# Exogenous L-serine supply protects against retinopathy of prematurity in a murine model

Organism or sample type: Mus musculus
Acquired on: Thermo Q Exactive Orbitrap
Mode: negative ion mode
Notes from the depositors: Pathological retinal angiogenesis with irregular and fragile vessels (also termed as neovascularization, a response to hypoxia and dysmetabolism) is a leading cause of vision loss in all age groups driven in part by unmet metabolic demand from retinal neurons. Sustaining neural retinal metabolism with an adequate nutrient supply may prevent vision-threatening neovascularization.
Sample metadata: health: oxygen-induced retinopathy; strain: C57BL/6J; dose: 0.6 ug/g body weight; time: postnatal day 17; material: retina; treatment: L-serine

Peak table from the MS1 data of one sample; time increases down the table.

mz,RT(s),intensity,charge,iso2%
174.9533,926,8.1e4,-,-
92.0241,926,1.9e4,-,-
234.9200,926,1.7e4,-,-
256.9598,926,1.6e4,-,-
172.9160,926,1.3e4,-,-
166.0528,927,3.2e4,-,-
94.9964,927,2.5e4,-,-
235.9522,927,1.5e4,-,-
155.9454,929,6.2e4,1,-
292.8903,929,5.7e4,-,-
310.9008,929,3.6e4,-,-
168.9472,929,1.8e4,-,-
178.9823,929,1.8e4,-,-
221.0293,929,1.7e4,-,-
293.8898,929,1.4e4,-,-
255.8791,929,1.2e4,-,-
313.9297,929,1.2e4,-,-
194.9383,930,4.3e4,-,-
350.8592,930,1.5e4,-,-
116.9501,930,1.2e4,-,-
286.0556,933,8.9e4,-,-
304.0662,933,5.0e4,-,-
80.9639,933,3.6e4,-,-
132.0552,934,4.4e4,-,-
131.0349,934,3.8e4,-,-
91.0289,934,2.9e4,-,-
90.0085,934,2.1e4,-,-
81.0445,934,1.7e4,-,-
118.0396,934,1.7e4,-,-
82.0285,934,1.5e4,-,-
350.0254,934,1.2e4,-,-
646.2526,936,2.0e4,-,-
380.0278,937,1.1e5,-,-
128.5259,937,5.0e4,-,-
424.0346,937,4.1e4,1,-
137.5312,937,2.8e4,-,-
398.0383,937,2.1e4,-,-
632.2372,937,1.9e4,1,-
418.0284,937,1.8e4,-,-
660.2679,937,1.8e4,-,-
402.9834,937,1.6e4,-,-
198.0393,937,1.6e4,-,-
679.0853,937,1.6e4,-,-
258.0608,937,1.4e4,-,-
423.0384,937,1.4e4,-,-
78.3844,937,1.3e4,-,-
362.0173,939,7.3e4,1,-
146.0444,939,6.2e4,-,-
320.1620,939,5.4e4,1,-
358.0080,939,4.3e4,-,-
441.9832,939,4.0e4,1,-
173.0077,939,3.7e4,-,-
502.0120,939,3.7e4,1,-
685.0938,939,2.1e4,-,-
417.9920,939,2.0e4,-,-
418.0377,939,2.0e4,-,-
328.0469,939,1.7e4,-,-
294.9922,939,1.5e4,-,-
339.0340,939,1.2e4,-,-
320.1646,940,7.1e4,-,-
358.0169,940,4.8e4,1,-
302.1448,940,4.0e4,-,-
274.1397,940,2.0e4,-,-
240.1174,940,1.4e4,-,-
679.0756,940,1.3e4,-,-
319.9599,942,4.2e4,-,-
301.9580,942,2.4e4,-,-
379.9901,942,2.1e4,-,-
440.0198,942,1.7e4,-,-
364.0250,943,3.5e4,-,-
379.9985,943,1.4e4,-,-
190.9708,943,1.2e4,-,-
338.9873,944,3.5e4,-,-
147.0284,948,3.6e4,-,-
122.0345,948,2.2e4,-,-
95.0238,948,1.2e4,-,-
272.8821,950,8.0e4,-,-
273.8821,950,1.9e4,-,-
140.0103,950,1.5e4,-,-
94.9623,951,3.0e4,-,-
172.9151,951,1.8e4,-,-
196.9275,951,1.4e4,-,-
196.9086,951,1.3e4,-,-
132.0288,955,1.2e4,-,-
235.9522,957,2.0e4,-,-
94.9958,960,3.2e4,-,-
154.0607,960,1.8e4,-,-
172.9974,960,1.5e4,-,-
156.9427,961,4.0e4,-,-
350.8593,964,1.2e4,-,-
172.9150,966,2.2e4,-,-
118.0495,966,1.7e4,-,-
147.0284,968,3.1e4,-,-
183.9986,969,1.8e4,-,-
208.9332,971,2.0e4,-,-
255.8792,971,1.2e4,-,-
196.9032,972,1.4e4,-,-
94.9627,973,3.0e4,-,-
370.8676,973,1.6e4,-,-
313.9297,973,1.5e4,-,-
